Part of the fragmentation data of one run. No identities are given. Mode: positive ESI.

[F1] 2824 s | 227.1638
mz_values = [54.9370,57.0400,68.9341,71.0240,73.0321,81.0880,83.0540,95.0490,97.1350,100.1210,107.0850,109.1331,121.0361,123.1110,171.1160,209.0911]
intensity_values = [999,22,16,13,223,13,532,12,14,40,16,11,23,11,15,16]

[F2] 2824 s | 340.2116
mz_values = [56.9931,58.9310,69.0490,70.0250,80.9340,82.9910,88.0161,97.1060,100.0831,101.0270,102.0090,110.9820,113.0761,123.0090,136.9481,142.1121,165.0251,182.0730,193.1260,209.0020,210.0160,221.1810,226.1200,227.0880,249.1180,266.2270,267.0410,284.2801]
intensity_values = [999,163,198,280,167,524,312,300,489,257,229,223,200,257,225,247,610,377,168,278,207,439,185,259,835,177,234,256]

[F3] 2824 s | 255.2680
mz_values = [55.0010,56.9011,68.9970,71.0201,81.0320,83.0281,84.9760,88.1150,95.0571,97.0590,98.9481,107.0500,109.0730,111.0710,114.0480,121.0270,125.1030,131.0950,132.9411,139.0331,142.0280,149.1950,157.0221,185.0140,195.0870,198.8710,199.2430,209.0240]
intensity_values = [191,999,602,457,158,360,326,121,178,327,348,140,185,190,229,208,187,167,140,191,344,316,136,141,332,128,230,126]

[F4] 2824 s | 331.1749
mz_values = [54.9470,56.9520,68.8860,71.0241,73.0270,81.0811,85.0940,91.0180,91.9470,95.0570,98.9390,102.0881,107.9380,108.9960,137.1451,147.0971,148.9990,151.1870,158.9010,174.9670,177.0171,224.1711,226.8530,228.8770,267.1460,270.8340,271.2680,313.1570]
intensity_values = [60,102,54,101,50,64,134,115,42,64,999,56,94,61,41,40,94,44,66,96,49,42,43,127,40,88,90,122]

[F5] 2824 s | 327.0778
mz_values = [56.9100,72.9080,73.9540,85.0940,88.0860,91.1080,98.9810,102.1330,145.1520,152.9900,153.9800,175.0931,176.2200,221.0820,224.9241,225.2820,227.1040,229.2370,230.0861,232.9100,237.9400,239.0271,244.0211,250.9880,251.9100,252.2780,271.1470,310.1230]
intensity_values = [90,70,20,37,53,66,168,41,20,25,24,29,24,804,357,47,33,20,38,27,62,999,59,35,48,28,18,28]

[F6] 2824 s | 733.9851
mz_values = [74.0991,88.0840,102.1061,184.0720,386.6631,400.0140,426.4971,427.8190,441.7050,468.8170,469.2050,494.8440,500.7880,507.8280,510.4240,510.9450,514.8091,536.8780,542.8190,543.1810,549.9360,565.0161,591.6541,605.3430,606.2090,673.8360,697.6390,715.6371]
intensity_values = [513,175,999,477,194,267,169,221,287,364,347,262,244,294,183,459,223,320,234,194,187,264,264,189,249,280,226,361]

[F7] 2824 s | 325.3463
mz_values = [54.9900,56.9560,68.9901,71.0651,81.0470,83.0530,85.0770,86.0701,88.0041,97.1120,101.0650,102.1070,109.0691,110.9760,121.0210,123.0640,135.0350,151.1760,152.8690,162.9681,185.1040,195.1151,213.1860,264.9970,265.3230,282.9991,289.3260,307.1721]
intensity_values = [207,999,413,440,126,387,434,145,152,499,130,100,135,150,128,215,135,118,126,109,168,94,152,117,166,112,104,155]

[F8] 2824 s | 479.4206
mz_values = [69.0671,88.0611,89.0810,121.1580,142.1190,149.0201,167.0511,167.9580,222.1690,223.0900,225.0491,226.1180,228.0891,239.9960,240.9580,242.0971,282.9631,285.1371,297.1930,298.2410,299.0600,301.0270,302.0280,355.9580,369.9521,371.0900,371.8770,372.3100]
intensity_values = [139,678,204,108,999,239,108,246,117,198,106,182,183,298,146,142,146,117,201,287,262,236,260,197,148,205,255,229]

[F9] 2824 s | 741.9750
mz_values = [382.6790,382.9920,397.7970,410.7390,411.0920,425.4460,425.8280,452.7340,453.1920,466.7161,467.8810,481.7210,482.9540,494.8481,508.9090,509.7480,514.1600,516.0231,523.6320,524.0881,526.4550,528.0320,535.9901,536.9590,552.7940,576.5300,576.8570,618.9630]
intensity_values = [82,76,89,259,155,86,163,380,108,98,172,83,114,508,55,641,56,54,58,86,45,62,66,947,73,47,159,999]

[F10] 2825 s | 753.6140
mz_values = [86.0930,102.0530,124.9430,130.0360,183.9790,185.0611,186.1250,354.9850,375.4630,425.0861,482.3481,493.7890,496.4401,508.9060,524.0801,535.9301,540.0350,550.9920,565.4660,570.6780,571.8370,684.7000]
intensity_values = [39,16,16,12,999,366,127,16,11,13,16,13,20,18,16,11,10,43,10,55,16,11]

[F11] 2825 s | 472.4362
mz_values = [74.1000,89.0631,102.1320,111.0870,114.9350,167.0520,172.1930,197.1430,199.0401,201.8750,202.2360,209.9420,231.1860,257.7711,283.0080,286.1620,316.1290,353.7130,356.4270,356.7340,357.1350,394.4120,402.8931,405.0190,419.4831,430.8390,455.2630,463.1660]
intensity_values = [236,54,999,75,81,147,52,108,161,82,104,68,247,63,100,64,55,55,183,287,83,106,154,52,99,89,56,118]

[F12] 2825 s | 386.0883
mz_values = [74.0470,90.9560,91.9810,99.0570,100.1300,148.9561,150.0440,162.9250,166.9810,168.0620,218.9751,221.1020,222.0820,224.9850,226.0220,226.7900,227.1260,227.7650,228.0930,239.0551,240.0251,245.0680,262.7890,296.0740,299.3491,300.0121,357.7030,358.3690]
intensity_values = [211,99,56,66,39,153,77,44,143,66,80,146,294,545,685,43,46,39,78,254,320,68,40,179,42,209,999,59]

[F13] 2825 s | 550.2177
mz_values = [167.0831,221.1300,221.9870,223.0310,223.9730,225.1060,227.0740,239.0770,240.0080,241.1331,242.1020,296.0991,296.9520,300.0251,301.0220,354.9470,356.6530,357.2141,370.0521,370.9820,372.0640,383.7450,384.1160,384.8100,425.8771,426.8350,468.9280,510.8750]
intensity_values = [31,22,42,31,27,34,29,60,72,39,31,19,17,31,29,19,323,43,28,28,28,28,21,999,18,636,359,175]

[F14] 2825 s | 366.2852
mz_values = [58.9540,68.9530,71.0301,74.0171,95.0221,96.9701,98.9360,100.9790,102.1010,110.8880,114.9871,148.8860,157.0150,164.0051,175.0391,185.8820,241.0421,263.8990,265.2241,268.0101,285.2740,303.2090,324.1270,329.9521,331.2030,338.1391,348.2331,349.3920]
intensity_values = [282,254,296,260,137,404,140,999,261,184,330,318,218,122,152,227,136,188,143,145,137,234,191,139,134,158,243,376]

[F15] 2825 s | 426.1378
mz_values = [56.9540,73.9800,88.0540,88.9390,100.0770,101.0730,123.1250,128.1030,196.9910,202.0010,228.8900,270.9970,274.8570,325.7220,326.0901,349.2581,355.1471,355.7610,357.7631,359.9720,369.7550,382.9360,383.4530,383.7880,384.1230,397.4790,397.8270,401.7510]
intensity_values = [34,33,95,23,32,265,31,35,37,29,450,225,50,30,28,37,46,999,62,31,103,51,66,276,52,37,26,35]

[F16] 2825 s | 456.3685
mz_values = [57.0320,59.0131,85.0360,87.9960,101.0841,102.1291,120.0451,149.0851,167.1330,168.1971,215.1231,219.0790,224.1751,231.1440,232.1210,245.2861,306.2010,311.2040,314.2981,315.1150,354.8320,355.9540,356.9281,358.7541,374.9321,396.1871,400.7711,437.9880]
intensity_values = [36,32,115,68,39,999,25,27,34,24,17,35,35,75,17,24,31,17,18,20,21,51,56,44,36,30,37,22]

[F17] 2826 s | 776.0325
mz_values = [102.0480,298.9680,315.2350,316.3391,356.7370,384.7300,399.7780,401.0760,426.7331,430.6971,441.7740,467.8760,468.8740,483.7390,484.0811,484.7721,510.8690,511.3400,514.8700,526.8790,542.9470,552.9600,564.8970,578.9750,591.9240,606.0180,715.7410,716.0731]
intensity_values = [97,126,264,228,390,608,208,114,601,140,341,121,790,231,238,216,909,160,711,283,630,288,212,999,233,584,101,770]

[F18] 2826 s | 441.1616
mz_values = [56.9861,58.8870,70.9920,81.0740,95.0980,99.0240,102.1030,109.1090,111.1131,115.0340,127.0720,133.1510,159.0391,171.1070,181.0561,197.0171,254.9251,265.2260,315.1831,328.8250,335.2380,352.1400,356.9641,357.2820,371.1490,380.9930,398.9970,416.6811]
intensity_values = [53,20,36,20,54,999,96,57,27,18,24,19,81,19,27,21,35,33,26,18,17,418,109,27,28,43,32,18]

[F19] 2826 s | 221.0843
mz_values = [55.0360,56.9641,69.0210,70.9950,72.9240,73.9150,75.0260,81.0010,89.0631,91.0691,93.1090,95.0570,97.0080,106.9610,109.0800,121.0630,123.0870,135.0400,145.0420,148.9821,163.1080,166.8871,177.1120,181.1161,195.2021,208.2480,209.0710,210.8631]
intensity_values = [23,39,25,20,210,30,100,20,25,279,153,55,28,28,29,58,21,27,24,999,27,22,71,40,20,20,98,23]

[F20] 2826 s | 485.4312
mz_values = [58.9390,100.9910,110.9300,123.0890,161.0361,184.0601,190.1360,201.8130,202.1970,241.2550,260.1021,284.2191,284.7320,285.1580,301.0820,317.2500,338.1020,352.9850,357.3481,357.7790,372.8931,385.1040,401.6611,402.0170,429.4711,443.6920,453.2921,457.2190]
intensity_values = [999,33,31,76,36,37,61,47,37,33,47,50,139,85,29,36,40,41,40,254,29,29,72,108,112,33,33,30]

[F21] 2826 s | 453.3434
mz_values = [71.0881,109.0640,125.0500,132.9380,142.9670,149.0390,164.1310,167.0320,189.0650,209.1761,210.1730,210.8560,226.2331,234.9980,303.3080,326.1820,327.1041,336.2381,343.0670,355.6781,359.9091,367.0650,373.1230,385.0301,389.9410,417.2671,435.3820,436.2290]
intensity_values = [43,83,27,64,27,69,29,23,21,99,166,45,93,27,40,55,48,197,23,43,22,22,22,22,26,35,999,25]

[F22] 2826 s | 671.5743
mz_values = [88.0191,101.0050,133.0910,191.1030,202.2270,285.0450,303.2031,304.1500,325.8371,352.7320,382.8321,399.3791,422.7300,426.0871,436.1681,462.9390,465.0040,485.3491,507.0820,509.3860,521.8930,523.4791,548.9011,554.1930,569.1151,600.8550,601.2570,654.5001]
intensity_values = [316,303,457,355,446,559,969,834,314,315,304,355,265,422,279,260,382,680,999,339,666,564,615,351,314,462,652,331]

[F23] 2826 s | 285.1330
mz_values = [54.9200,56.9670,69.0210,71.0930,81.0090,83.0850,87.9690,88.9980,97.1230,99.0041,105.0030,116.9960,120.9920,123.0320,140.9441,142.0350,143.0291,144.0380,159.8250,160.9240,175.0191,187.0690,201.1110,222.9631,243.1661,268.9470,269.3321,271.1091]
intensity_values = [401,785,330,353,198,208,561,383,268,655,127,196,310,162,185,548,443,506,186,391,175,205,218,132,153,999,181,365]

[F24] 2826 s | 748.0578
mz_values = [84.1050,88.1061,89.1071,102.1181,154.8590,261.0730,328.1141,361.0441,385.1820,387.3510,397.8770,398.8120,400.3621,440.8780,452.7711,468.7420,515.1740,519.3470,563.7990,610.9730,618.7210,623.4020,624.0421,625.1411,668.1180,706.0201,711.5770,730.7860]
intensity_values = [67,999,61,103,57,68,81,196,81,75,59,95,57,101,55,65,66,58,84,91,59,66,129,58,125,87,54,52]

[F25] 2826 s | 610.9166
mz_values = [72.9500,90.9960,149.0450,239.2010,262.1471,284.8360,285.8330,299.2280,300.0680,354.9871,355.9840,356.7080,366.7521,384.8251,401.0860,415.9480,420.0060,426.6740,427.0780,441.7300,469.0991,483.8521,510.9460,514.6180,515.0681,515.5320,543.1330,592.9700]
intensity_values = [236,61,99,200,74,202,73,178,395,861,999,180,78,195,101,81,154,129,68,110,176,162,215,116,178,137,126,71]

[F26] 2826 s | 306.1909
mz_values = [70.0000,72.9080,85.1090,88.0290,99.1300,106.9980,110.0620,112.0980,113.1190,137.9631,142.8670,145.1520,161.0250,161.9361,163.2010,164.1090,165.0141,174.9591,182.9881,227.2271,243.1240,246.0481,248.1010,252.9380,260.2141,264.1110,288.2501,288.9160]
intensity_values = [37,245,76,999,959,36,37,57,82,46,45,41,48,37,41,47,106,40,46,61,71,149,37,57,89,161,96,49]

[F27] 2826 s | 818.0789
mz_values = [88.0600,184.0620,354.8600,356.8550,414.9531,441.6930,457.4050,468.7360,483.8181,495.9780,509.8660,510.7241,511.8680,524.9520,525.9400,526.8860,537.8450,551.9460,552.9100,567.6440,606.0070,619.6620,652.9810,682.2210,739.9091,746.3671,758.0530,799.8851]
intensity_values = [112,999,98,125,94,223,93,165,281,302,152,210,100,154,107,239,163,153,679,144,104,136,150,98,91,135,98,102]

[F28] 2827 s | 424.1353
mz_values = [57.9370,72.9210,81.0561,87.9801,89.1091,99.0500,101.9950,123.0440,129.0080,154.9640,169.0610,184.1390,202.1660,207.7571,239.2730,244.9761,249.0490,257.0051,333.1520,338.4160,348.1370,352.1490,353.9020,356.8891,367.2650,368.2120,368.8271,381.7920]
intensity_values = [34,26,44,77,58,999,51,27,37,36,47,29,41,28,62,34,35,27,30,26,48,69,318,45,32,26,27,181]

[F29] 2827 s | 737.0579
mz_values = [88.0310,102.0970,356.8791,385.0330,399.7160,426.8151,427.1150,430.0270,442.8851,468.7800,483.7930,496.9581,510.4910,511.0351,512.0310,525.8680,526.9490,529.6290,538.1271,541.7480,553.0250,557.8251,584.9280,616.9130,617.2370,658.8270,659.2690,678.4921]
intensity_values = [104,953,115,194,162,234,104,96,129,342,152,98,153,630,96,171,127,131,187,159,999,162,219,175,140,533,150,99]

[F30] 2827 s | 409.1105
mz_values = [56.9180,71.0610,81.0280,82.9930,85.1180,94.9521,97.0591,101.1321,101.9920,120.9481,123.1081,161.1590,184.1071,196.9000,229.0060,231.2651,265.0310,271.0080,325.2161,328.2510,349.1161,352.8380,354.7570,356.7360,372.9490,373.3690,380.8781,391.3330]
intensity_values = [204,138,109,59,48,54,98,99,90,61,73,54,48,54,999,49,50,600,48,106,174,285,93,178,83,49,98,147]

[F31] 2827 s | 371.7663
mz_values = [73.0760,74.0550,91.0160,91.9920,149.1030,150.1050,169.1180,269.7310,270.0571,285.0461,285.9741,299.9431,301.0260,301.9680,355.9660,357.0180,357.7581,359.6970]
intensity_values = [76,35,104,24,11,11,11,12,12,49,113,18,13,12,111,13,999,15]

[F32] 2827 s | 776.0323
mz_values = [88.0250,359.1930,386.9940,401.6720,402.8010,427.7270,428.7041,443.9940,469.8220,470.8481,485.9510,512.8610,516.8560,517.3970,517.9371,523.9890,527.8310,528.6931,544.8870,553.9890,554.8140,565.8030,580.9450,594.0630,607.8270,608.1851,717.8200,718.1820]
intensity_values = [149,103,95,154,93,131,433,136,148,546,309,999,441,99,106,117,152,186,679,92,164,97,411,323,109,262,165,304]

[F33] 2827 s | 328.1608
mz_values = [57.0840,68.9601,70.9350,73.0720,85.0920,91.0510,94.9960,99.0200,102.0860,111.0380,154.1940,164.0911,182.0210,195.0791,221.0970,224.9651,227.0370,233.8790,234.2220,238.1510,239.0220,243.2630,251.1710,251.9630,282.2060,285.9500,293.2280,328.1630]
intensity_values = [70,33,17,104,17,69,21,91,53,16,20,22,16,21,723,332,62,18,25,51,999,17,16,16,19,16,20,405]

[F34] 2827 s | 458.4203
mz_values = [70.9880,74.0820,88.0830,88.9430,95.1060,107.1230,127.1410,135.1150,139.1111,153.0721,165.0110,181.1021,185.1631,199.0060,203.0381,216.9070,227.9050,308.1820,311.1820,315.1660,320.9390,321.2910,328.2060,357.6871,358.1790,358.9340,421.1480,440.2940]
intensity_values = [139,227,999,89,63,58,885,66,101,257,122,315,197,106,460,108,73,684,54,150,52,62,53,163,58,98,64,63]

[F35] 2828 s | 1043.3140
mz_values = [356.9321,371.7830,383.6530,385.0020,399.0061,399.8460,425.7301,426.0340,426.6860,427.0440,441.9050,442.8061,467.7750,468.8160,469.3370,482.8660,483.9930,484.6931,509.9550,510.8620,511.2401,517.9200,525.6080,525.9420,551.8901,553.0291,584.9390,699.1821]
intensity_values = [316,161,92,238,110,124,100,127,407,241,87,113,155,467,96,109,103,98,91,412,181,87,202,287,105,999,211,122]

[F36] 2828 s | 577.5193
mz_values = [67.0751,69.0180,71.0180,81.0271,83.1171,85.0460,93.0640,95.0940,102.1221,109.1190,121.1210,123.0450,125.1050,137.1770,149.0920,151.1020,177.1060,195.1300,199.1671,219.2730,239.1051,247.1600,265.2210,283.1481,313.3510,325.7280,469.7390,535.6301]
intensity_values = [286,345,612,515,487,341,75,999,109,442,271,286,127,130,165,99,80,54,69,43,226,200,371,46,45,58,46,44]

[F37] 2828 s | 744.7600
mz_values = [70.9720,83.0610,97.1271,111.1020,184.0410,385.4720,413.7830,427.7461,428.7080,442.8350,454.8880,455.7670,470.7501,484.9160,496.9581,497.8080,512.0520,512.8160,526.9161,538.7241,539.8830,579.6960,603.6900,620.9581,621.7250,622.1260,702.7841,727.7090]
intensity_values = [52,42,46,67,999,51,65,41,82,34,64,112,107,36,74,97,37,275,46,49,274,43,89,45,175,138,43,40]

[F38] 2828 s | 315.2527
mz_values = [55.9201,56.9691,69.0411,70.9840,79.0090,81.0371,82.0800,91.0440,92.0530,93.0151,95.0050,98.9941,106.9781,119.0541,121.1391,139.0600,148.9800,149.9091,150.9250,157.0870,167.0191,185.0610,187.0850,203.0800,225.1821,226.0910,227.1020,255.1130]
intensity_values = [114,328,166,356,55,425,103,326,191,157,75,110,39,45,530,999,369,104,108,41,63,206,132,904,225,591,81,74]

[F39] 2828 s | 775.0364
mz_values = [314.2670,315.3110,355.8710,382.7190,383.7430,398.7251,399.8670,424.9580,425.8040,440.7961,466.8560,467.9010,482.8411,483.3250,483.9230,494.8560,509.9171,513.8831,524.8871,525.8890,541.9150,552.0010,563.8620,577.9291,590.8290,591.2120,604.9410,715.0021]
intensity_values = [581,999,307,112,337,174,133,116,553,227,142,551,424,86,121,107,963,675,139,221,529,173,144,522,183,112,456,599]

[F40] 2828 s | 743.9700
mz_values = [356.7730,384.7790,385.1370,399.7460,400.7940,412.8110,426.7831,427.6870,428.1040,442.8031,454.7860,468.9570,469.7321,483.9590,484.7300,495.8980,496.8510,497.4351,510.9341,511.8311,512.8860,514.9720,525.8621,538.9221,539.6541,578.8030,620.9060,701.8060]
intensity_values = [82,159,75,81,83,509,228,207,78,40,491,55,350,49,61,57,624,42,100,731,41,80,270,996,81,288,999,41]

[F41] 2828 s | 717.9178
mz_values = [356.7941,386.7940,400.6760,401.7630,426.8500,427.8900,428.8730,443.7130,444.0370,469.8310,470.7850,484.9780,485.8120,495.9460,498.7881,512.8370,513.2170,516.7650,517.7590,523.6890,523.9970,538.7531,544.8970,566.0840,566.9680,580.8831,593.9030,608.0270]
intensity_values = [245,902,342,382,211,238,999,288,234,224,550,249,739,279,223,549,457,473,171,365,385,207,378,273,294,701,327,574]

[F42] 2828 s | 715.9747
mz_values = [356.7620,384.7900,398.8160,399.7170,400.7540,425.8480,426.9301,430.7141,441.8300,467.6681,468.7990,479.9110,483.9231,495.9520,510.9141,514.8101,521.8851,523.7621,526.9380,536.7590,542.9120,543.3610,563.9171,564.9020,578.9280,592.0000,606.0161,715.9710]
intensity_values = [427,914,148,286,170,88,715,77,305,81,726,97,246,66,999,468,115,79,100,87,293,77,150,155,640,236,438,188]

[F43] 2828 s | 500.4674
mz_values = [59.0490,74.0581,74.9550,88.1020,122.9501,159.0390,165.1330,184.1431,185.1201,187.1420,201.8000,203.1260,214.9450,239.1110,260.2770,284.0580,285.0081,291.3420,305.8040,381.1081,382.0680,387.0520,417.5060,417.9170,439.8311,451.3571,459.8290,495.2730]
intensity_values = [16,999,195,54,14,14,16,27,30,15,14,21,14,14,14,28,32,14,14,91,20,18,21,14,16,25,31,14]

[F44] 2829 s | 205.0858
mz_values = [42.9240,54.9370,87.0000,94.0040,96.9480,119.1190,121.0030,121.9590,124.1450,132.0680,132.8351,134.8760,136.0151,141.9351,143.0520,144.0780,146.0831,146.8651,148.9341,150.0340,154.0780,160.0720,160.8901,163.9261,165.0781,177.9960,188.0600,191.2250]
intensity_values = [93,152,193,101,98,213,139,380,174,142,172,179,127,131,111,92,198,93,390,999,106,219,91,248,190,963,223,323]

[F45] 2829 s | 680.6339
mz_values = [102.0561,123.0730,175.0181,209.0611,210.2620,312.3101,369.3970,387.0210,440.3310,453.2880,472.8790,495.2940,513.8190,514.8300,529.7030,551.4100,552.4240,553.5420,557.0251,560.9410,561.4901,589.1470,605.7330,607.4130,644.5430,662.3630,663.1771,663.5340]
intensity_values = [89,68,44,74,85,236,75,46,50,64,191,566,109,192,79,999,48,57,72,56,65,56,47,833,81,95,175,306]

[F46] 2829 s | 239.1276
mz_values = [54.9461,56.9760,58.9450,69.0171,71.0070,72.9990,81.0170,82.9770,85.0991,91.0640,95.0141,97.0770,99.1021,102.1141,105.0750,121.0300,123.0680,133.0771,135.0590,146.0621,149.0101,160.9801,163.0191,165.0461,183.0891,193.1010,211.0160,221.1290]
intensity_values = [79,295,63,132,49,379,59,96,100,489,90,88,53,365,326,71,89,133,65,54,89,112,66,65,80,57,52,999]

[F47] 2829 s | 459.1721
mz_values = [72.9710,88.1051,91.0510,109.1200,119.0460,123.0560,148.9211,149.8591,159.0380,167.1011,168.0721,203.0021,220.9911,222.0160,225.0750,226.0670,226.8950,239.0250,240.0630,280.9620,296.0611,298.9550,299.9960,360.2490,370.0180,382.1720,383.3420,442.3221]
intensity_values = [159,142,271,119,202,108,337,258,425,513,410,119,442,209,999,711,158,645,565,155,272,574,773,116,158,188,455,105]

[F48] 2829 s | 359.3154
mz_values = [54.9780,55.9490,57.0210,71.0390,72.9560,81.0180,83.0040,85.0720,90.9890,95.0511,96.9880,98.9950,100.0480,100.9960,102.0900,107.0361,109.0810,137.1090,149.0050,177.1410,207.0301,225.1220,226.2610,267.2330,270.0830,271.2830,273.2901,341.3240]
intensity_values = [87,18,99,98,27,63,50,47,50,70,90,999,367,18,23,20,30,22,20,38,18,41,40,19,145,16,21,115]

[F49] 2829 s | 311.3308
mz_values = [57.0211,59.0440,68.9540,71.0491,73.0890,85.0280,88.0760,91.0250,97.0531,100.9680,102.0600,111.1291,121.0471,123.1130,125.0070,135.1280,149.1570,161.0181,183.1540,209.0460,221.1331,222.8291,225.0331,226.9250,227.2780,239.0831,241.0970,293.1171]
intensity_values = [112,17,43,42,195,24,13,222,28,28,15,14,13,18,15,26,15,21,15,17,894,14,434,31,14,999,17,30]

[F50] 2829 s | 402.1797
mz_values = [56.9480,71.0371,85.0800,123.1550,148.9781,149.8470,150.9910,152.0730,167.0431,193.1020,202.0831,222.0581,224.0361,224.8561,225.8530,226.2150,227.0080,228.1660,240.1510,241.2061,242.2290,296.2280,297.8860,298.2021,302.2080,317.1451,345.3090,363.1270]
intensity_values = [999,559,448,257,681,252,204,222,201,213,317,237,873,453,439,367,658,222,418,273,485,300,393,735,226,215,198,458]

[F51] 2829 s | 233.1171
mz_values = [56.8890,58.9180,66.9800,74.0971,92.9530,95.0170,105.0651,108.9791,119.1190,132.9980,142.9770,144.9931,147.1090,149.0320,151.1571,159.0170,160.9061,163.0241,177.1270,178.1030,187.0140,189.0221,190.8960,191.2010,205.0951,215.2741,216.8960,217.2410]
intensity_values = [999,506,140,150,147,364,209,205,207,290,110,307,111,152,149,288,157,508,416,251,146,103,176,210,149,276,127,121]

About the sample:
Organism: Homo sapiens
MS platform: Orbitrap Eclipse
Material: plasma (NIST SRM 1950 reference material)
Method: MS/MS in quadrupole linear ion trap
Project: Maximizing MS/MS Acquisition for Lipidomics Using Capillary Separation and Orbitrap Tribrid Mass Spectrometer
